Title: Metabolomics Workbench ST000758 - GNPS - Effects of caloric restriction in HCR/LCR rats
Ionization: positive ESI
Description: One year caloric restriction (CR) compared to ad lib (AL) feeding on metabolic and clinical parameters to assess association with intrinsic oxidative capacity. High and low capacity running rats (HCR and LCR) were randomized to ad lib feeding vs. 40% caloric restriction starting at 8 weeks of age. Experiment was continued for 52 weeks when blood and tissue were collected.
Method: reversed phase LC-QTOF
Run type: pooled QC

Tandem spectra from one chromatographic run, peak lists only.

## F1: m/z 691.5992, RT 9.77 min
m/z	height (%)
397.3820	100
691.5919	75
295.2279	31
277.2150	16
369.3512	6

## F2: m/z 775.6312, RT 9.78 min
m/z	height (%)
369.3502	100
370.3539	89
88.1132	70
740.6487	43
59.0630	38
757.5706	38
767.0239	26
685.5536	21
317.2014	21
740.6767	19
715.4297	19
184.0721	17
445.1942	15
369.3641	13
757.5473	13
740.6326	13
219.1605	10
189.1696	10

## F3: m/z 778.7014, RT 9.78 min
m/z	height (%)
778.6956	100
743.6212	18
88.1136	11
761.6311	5
505.4294	4
491.3361	3
507.4423	3
473.3264	2
481.4230	2
521.4588	2
603.5280	2
479.4045	2
575.5049	2
519.4429	2
577.5150	2
533.4584	2
221.0476	2
237.0423	2

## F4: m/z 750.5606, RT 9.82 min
m/z	height (%)
88.1132	100
750.5542	90
715.6563	15
666.5741	7
748.2383	6
370.3560	6
369.3456	5
371.3631	4

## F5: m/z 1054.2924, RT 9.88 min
m/z	height (%)
1054.2914	100
355.0701	29
429.0885	20
503.1068	18
281.0514	12
1037.2683	9
221.0843	8
577.1258	6
341.0182	5
415.0365	5
295.1037	4
299.0618	4
369.1216	3
1050.9030	3
489.0535	1
359.0283	1
239.0945	1
207.0324	1

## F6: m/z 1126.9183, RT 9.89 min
m/z	height (%)
1126.9189	100
577.5179	21
615.4965	14
871.7287	12
88.1134	11
589.4783	9
747.6054	7
166.0989	4
853.7205	4
631.4921	3
1035.8254	3
491.3701	3
979.7571	3
811.6617	2
605.4711	2
531.4006	2
505.3909	2
467.3727	2

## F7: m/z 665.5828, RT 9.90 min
m/z	height (%)
369.3500	100
665.5865	45
297.2441	13
370.3542	8
367.3314	7
279.2296	6
648.6948	6
243.2102	6
385.3425	6
259.2510	5
383.3260	4
648.5659	4

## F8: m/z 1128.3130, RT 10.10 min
m/z	height (%)
1128.3064	100
429.0876	26
355.0692	23
503.1061	12
1111.2836	10
281.0508	8
221.0844	7
341.0169	5
295.1022	4
577.1243	4
369.1205	3
415.0353	3
299.0616	3
651.1421	2
1124.6726	2
1095.2438	2
359.0282	1
207.0317	1

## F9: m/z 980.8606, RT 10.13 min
m/z	height (%)
980.8468	100
963.7240	35
102.1286	11
655.4876	4
945.8155	2
291.2325	2
369.3508	2

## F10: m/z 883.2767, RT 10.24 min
m/z	height (%)
883.2698	100
575.4976	35
599.4980	34
578.8167	25
579.8214	24
573.4851	22
601.5165	20
580.8249	18
855.7374	16
610.8669	15
577.5079	13
611.8760	8
581.8303	7
872.7687	7
263.2401	5
525.4659	5
337.2722	4
577.0660	4

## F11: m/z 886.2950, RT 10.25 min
m/z	height (%)
886.2939	100
581.8342	53
613.8884	26
582.8377	5
580.8298	5
564.5064	3
867.8362	3
614.8888	2
612.8802	2

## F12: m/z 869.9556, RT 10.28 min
m/z	height (%)
782.5520	100
852.6564	52
760.1075	49
575.5040	32
184.0890	18
613.4617	11

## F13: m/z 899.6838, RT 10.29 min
m/z	height (%)
602.5186	100
882.7581	90
600.5042	87
601.5156	77
599.5007	61
604.5347	21
626.5182	15
576.5044	13
864.7480	11
603.5332	11
896.8926	8
575.5013	8
625.5167	7
263.2365	6

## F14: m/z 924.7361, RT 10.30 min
m/z	height (%)
578.5203	100
579.5235	88
907.7649	72
627.5319	58
625.5123	44
577.5146	43
651.5242	33
650.5201	25
601.5168	23
599.4996	23
624.5034	19
889.7029	11
576.5042	8
629.5471	7
603.5256	7
623.5029	6
604.5369	6
605.5383	6

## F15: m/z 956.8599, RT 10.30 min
m/z	height (%)
956.8538	100
102.1290	23
939.7576	9
652.5903	3
369.3520	2
88.1139	2
655.4875	1
219.1749	1
939.8131	1

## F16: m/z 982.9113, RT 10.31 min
m/z	height (%)
102.1287	100
965.7384	15
369.3535	8
905.7153	7
663.5675	5

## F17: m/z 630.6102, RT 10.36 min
m/z	height (%)
630.6166	100
264.2690	26
262.2535	22
612.6036	12
282.2766	5
280.2665	5
613.4471	4
252.2704	3
250.2519	2
612.5745	1

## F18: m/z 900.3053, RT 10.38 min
m/z	height (%)
578.5203	100
577.5159	54
626.5197	40
882.7554	29
600.5059	27
579.5246	27
601.5145	25
883.7614	19
900.3101	19
625.5154	16
576.5029	14
602.5200	13
599.4991	12
627.5244	11
603.5306	9
575.4998	7
287.2356	7
313.2728	6

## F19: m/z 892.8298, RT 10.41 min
m/z	height (%)
892.8237	100
88.1130	18
857.7020	7
827.6622	5
577.5151	4
845.6493	4
845.6892	3
875.7602	3
889.9630	3
575.5071	3
575.3761	2
576.5065	2
874.8515	2
857.7855	2
875.6982	2
875.7367	2
619.5181	2
815.6359	2

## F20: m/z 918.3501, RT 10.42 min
m/z	height (%)
613.8895	100
918.3469	69
614.8981	31
612.8843	31
611.9095	5

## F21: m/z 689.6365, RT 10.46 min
m/z	height (%)
370.3555	100
369.3516	76

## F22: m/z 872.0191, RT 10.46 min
m/z	height (%)
370.3604	100
551.5009	81
369.3550	67
784.6114	58
855.7027	20
599.5002	17

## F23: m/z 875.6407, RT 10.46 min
m/z	height (%)
602.5188	100
576.5031	92
578.5179	87
575.5001	78
601.5155	76
577.5151	73
858.7585	43
604.5337	14
872.9722	8
840.7479	8
263.2370	7
603.5343	7
574.4880	5

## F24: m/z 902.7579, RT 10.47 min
m/z	height (%)
603.5242	100
602.5203	91
605.5388	63
604.5354	59
885.7784	41
601.5143	41
600.5051	9
629.5374	8
628.5337	6
577.5092	5
867.7679	5
576.5038	5

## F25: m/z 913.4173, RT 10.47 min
m/z	height (%)
609.8660	100
608.8588	86
610.8715	84
611.8777	56
612.8833	34
613.8907	16
607.8509	8

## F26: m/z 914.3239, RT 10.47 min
m/z	height (%)
914.3218	100
610.8721	54
609.8653	49
611.8774	44
612.8839	25
613.8889	11
608.8588	6

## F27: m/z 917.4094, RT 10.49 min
m/z	height (%)
612.8820	100
613.8889	79
611.8780	21
614.8939	14

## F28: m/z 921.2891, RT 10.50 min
m/z	height (%)
615.8965	100
616.8986	92
614.8922	61
613.8870	22
612.8801	9

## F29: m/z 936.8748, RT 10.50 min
m/z	height (%)
632.6305	100
918.8582	75
936.8656	60
614.6191	22
264.2674	19
591.5367	4

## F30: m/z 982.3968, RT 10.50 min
m/z	height (%)
982.3869	100
88.1136	11
369.3514	4
965.7338	3
965.7646	2
923.3282	2
601.5184	2
603.5283	1
264.2676	1
355.0676	1
429.0896	1
923.2889	1
577.5281	1
505.0928	1
503.0949	1
922.7332	1
100.1146	1
602.5113	1

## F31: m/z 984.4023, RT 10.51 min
m/z	height (%)
984.3981	100
88.1136	12
102.1292	6
967.7688	1
369.3501	1
89.1163	1

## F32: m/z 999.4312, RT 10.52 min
m/z	height (%)
999.4175	100
102.1286	14
100.1139	2
996.1964	1
369.3415	1
103.1342	1
613.8833	1
917.2695	1
116.1438	1
917.7376	1

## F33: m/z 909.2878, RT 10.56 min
m/z	height (%)
909.2918	100
102.1279	90
905.7505	18
605.8391	16
604.8327	11
607.8378	10
606.8518	10
608.8627	9
610.8868	7
579.5281	6

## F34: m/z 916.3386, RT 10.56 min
m/z	height (%)
916.3354	100
611.8777	38
612.8838	35
613.8870	13
618.5512	3
610.8690	3
616.5325	3
602.5190	2
617.5430	2
615.5334	2

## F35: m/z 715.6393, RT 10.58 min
m/z	height (%)
370.3541	100
369.3503	74
698.5976	5

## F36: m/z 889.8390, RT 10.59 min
m/z	height (%)
590.5215	100
592.5365	99
602.5204	80
589.5176	53
591.5328	47
601.5157	44
872.7719	32
616.5383	30
604.5374	27
576.5058	21
871.8627	18
603.5337	13
615.5332	13
575.5049	12
578.5232	10
588.5088	10
587.4993	5
577.5234	5

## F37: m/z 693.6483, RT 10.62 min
m/z	height (%)
371.3585	100
370.3548	87
372.3615	43
369.3509	27

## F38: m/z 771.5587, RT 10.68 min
m/z	height (%)
771.5565	100
343.1956	51
369.3512	15
403.2074	4
361.2016	3
243.2123	2

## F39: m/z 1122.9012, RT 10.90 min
m/z	height (%)
1122.9065	100
369.3523	26
426.3128	12
397.3121	7
370.2503	6
313.1819	5
425.3001	4
369.2438	3
1087.8776	3
663.5759	3
1105.8768	2
233.1530	2
954.7880	2
295.2265	1
314.1891	1
443.3105	1
370.3652	1
866.8156	1

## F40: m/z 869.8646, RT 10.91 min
m/z	height (%)
581.5404	100
582.5432	82
580.5377	57
579.5333	13

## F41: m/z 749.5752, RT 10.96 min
m/z	height (%)
749.5726	100
369.3506	67
732.7767	20
608.5789	10
381.2322	10
321.2240	8
175.1584	8
135.1142	6
339.2236	5
161.1307	5
287.2740	4
732.7261	4
732.7528	4
215.1754	3

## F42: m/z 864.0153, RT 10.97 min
m/z	height (%)
564.5418	100
566.5584	49
590.5563	40
563.5336	36
565.5560	31
562.5276	26
846.7946	23
604.5334	19
589.5524	17
561.5242	12
846.8372	7
575.5104	6
603.5327	6
578.5128	5
576.5015	5

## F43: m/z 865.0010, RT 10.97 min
m/z	height (%)
565.5486	100
564.5443	71
563.5344	49
591.5656	47
567.5630	41
566.5557	34
590.5548	31
847.7983	30
605.5402	29
579.5212	23
562.5154	14
578.5137	12
604.5374	12
561.5191	11
592.5769	11
593.5729	10
562.5367	10
847.7408	8

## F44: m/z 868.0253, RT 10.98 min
m/z	height (%)
580.5370	100
579.5337	69

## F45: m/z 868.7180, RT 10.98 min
m/z	height (%)
581.5409	100
580.5375	96
579.5342	30

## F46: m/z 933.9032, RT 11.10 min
m/z	height (%)
634.5834	100
660.5993	62
632.5685	57
636.5995	57
633.5798	46
604.5364	44
606.5527	41
576.5047	36
631.5632	25
659.5953	24
635.5956	24
605.5497	23
603.5346	23
575.5014	22
578.5215	21
577.5178	13
662.6144	10
916.8365	10

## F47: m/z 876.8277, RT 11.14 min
m/z	height (%)
577.5217	100
603.5331	54
579.5718	45
575.5296	23
617.5781	12
577.5553	11
859.8937	9
789.6155	8
859.7644	8
578.5256	7
549.5395	7
859.8093	7
575.5514	6
605.5749	6
579.5161	5
602.5147	4

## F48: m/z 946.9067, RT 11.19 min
m/z	height (%)
647.5947	100
649.6086	54
673.6113	48
603.5331	44
575.5009	36
577.5173	21
645.5818	19
563.5027	18
687.6255	15
659.5920	11
619.5663	11
675.6268	7
631.5608	7
929.8474	7
591.5353	7
589.5186	6
661.6102	6

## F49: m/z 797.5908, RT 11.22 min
m/z	height (%)
369.3506	100
737.5663	68
755.5958	22
746.5272	13
755.5708	13
369.2361	13
309.2094	11
524.4606	7
259.2398	5
215.1760	5
552.5039	4

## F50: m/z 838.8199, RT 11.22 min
m/z	height (%)
565.5514	100
838.8115	48
537.5210	20
821.7928	11
551.4996	9
593.5774	6
579.5338	6
773.5358	5
563.7726	4

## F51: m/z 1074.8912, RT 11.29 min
m/z	height (%)
369.3516	100
997.7838	34
489.3975	32
1027.8308	29
490.3972	21
517.4544	14
237.1113	10
1027.8087	10
1039.8608	10
1057.8833	9
1015.8250	8
506.4190	6
601.5139	5
675.6262	5
992.8812	5
505.2629	5
368.3399	4
757.5499	4

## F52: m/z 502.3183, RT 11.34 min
m/z	height (%)
502.3160	100
88.1128	58
485.3466	27
291.2306	23
382.2520	11
88.1258	9
369.3538	8
133.0875	6
190.1275	6
359.2163	5

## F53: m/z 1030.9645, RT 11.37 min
m/z	height (%)
1030.9639	100
88.1136	11
369.3475	2
953.5649	2
1014.0701	2
935.5604	1
59.0634	1
996.0779	1
995.6780	1
970.7458	1
293.1437	1

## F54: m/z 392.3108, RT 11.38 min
m/z	height (%)
149.0232	100
150.0266	53
167.0335	13
280.1661	8
168.0381	6
279.1635	5

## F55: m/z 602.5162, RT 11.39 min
m/z	height (%)
602.5156	100
88.1130	67
427.3136	12
212.1289	3

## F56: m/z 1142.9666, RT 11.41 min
m/z	height (%)
429.3703	100
445.3656	23
1142.9575	23
1125.9337	14

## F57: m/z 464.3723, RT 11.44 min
m/z	height (%)
74.0985	100
464.3690	86
343.0042	25
149.0215	24
431.0828	14
447.1138	13
88.1131	13
289.1844	10
447.1395	10
447.3395	10
435.3309	10
147.0674	9
341.0180	9
223.0609	8
102.1313	8
149.0463	8
447.4028	7
429.3723	7

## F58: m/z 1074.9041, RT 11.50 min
m/z	height (%)
1074.9028	100
529.4605	60
473.3983	25
545.4544	21
1027.8385	13
203.1062	12
997.7908	12
161.0958	6
369.3492	5

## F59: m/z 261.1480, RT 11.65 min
m/z	height (%)
98.9759	100
140.0029	34
158.9941	31
99.9806	28
159.9967	26
159.0323	23
160.0368	20
141.0016	17
242.9642	16
178.0087	12
201.0019	11
244.1591	10
140.9826	10
201.0242	10
180.9783	8
116.9874	7
201.0604	7
208.0970	6

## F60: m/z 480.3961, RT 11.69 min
m/z	height (%)
88.1130	100
480.3954	76
89.1157	38
90.1194	6
463.3817	5

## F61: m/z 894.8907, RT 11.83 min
m/z	height (%)
621.6119	100
593.5886	27
877.8641	8
859.7012	6
565.5572	5
551.4979	5
829.6625	4
579.5305	4

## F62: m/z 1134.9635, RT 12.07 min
m/z	height (%)
1117.9498	100
1134.9679	60
429.3712	43
749.6035	26
369.3505	18
430.3753	5

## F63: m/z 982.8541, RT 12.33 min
m/z	height (%)
982.8552	100
369.3502	64
965.8238	37
965.7281	36
431.3860	35
535.4506	11
597.4773	3
430.3826	3
165.0895	3

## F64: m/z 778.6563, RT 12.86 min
m/z	height (%)
743.6169	100
778.6545	82
761.6318	29
491.3369	21
473.3287	12
221.0476	10
237.0408	8

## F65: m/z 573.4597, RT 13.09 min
m/z	height (%)
573.4636	100
59.0627	20
538.4967	8
415.2746	6
182.1882	4
513.1852	4
513.2012	4
413.2631	3
522.2989	3
453.1872	3
529.2485	2
513.2667	2
183.1948	2
556.3455	2
88.1110	2
414.2635	1
313.2654	1

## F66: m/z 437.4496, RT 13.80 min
m/z	height (%)
88.1132	100
256.9652	86
437.4449	59
274.9734	29
420.3228	24
149.0231	15
392.2849	14
323.1272	14
316.9860	13
377.2040	10
350.3412	9
402.3342	5
377.1772	5
102.1302	5
334.9985	4

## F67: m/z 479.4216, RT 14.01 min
m/z	height (%)
88.1133	100
89.1165	24

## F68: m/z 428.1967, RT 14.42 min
m/z	height (%)
88.1134	100
102.1288	97
428.1991	68
411.3884	21
356.8714	7
185.1172	4

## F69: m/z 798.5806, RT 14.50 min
m/z	height (%)
391.2831	100
798.5856	19
149.0231	19
279.1597	8
167.0334	7
408.3074	4

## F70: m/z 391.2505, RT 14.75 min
m/z	height (%)
149.0239	100
167.0342	13
279.1592	7

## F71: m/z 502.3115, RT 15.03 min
m/z	height (%)
502.3146	100
88.1131	42
485.3457	16
467.4090	16
369.3511	13
359.2040	11
291.2233	3
102.1293	2

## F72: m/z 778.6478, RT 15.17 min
m/z	height (%)
743.6201	100
778.6577	81
761.6310	29
491.3391	19
473.3298	14
221.0480	11
237.0430	11
725.6117	6

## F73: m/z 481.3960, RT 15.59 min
m/z	height (%)
481.3953	100
88.1134	78
89.1163	38
420.9684	34
275.0137	34
257.0005	26
413.2668	20
338.9657	18
464.3875	15
421.2112	13
316.9027	9
256.9629	8
90.1198	8
361.0092	7
379.0120	6
300.9917	6
198.9588	5
419.0401	5

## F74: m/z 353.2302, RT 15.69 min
m/z	height (%)
353.2291	100
232.9202	3
262.0920	2
292.9768	2
293.0695	2
292.9309	1
312.1249	1
336.2271	1
149.0238	1
292.9962	1
234.1828	1
232.9704	1
250.9261	1
249.0494	1
86.0996	1
98.9735	1
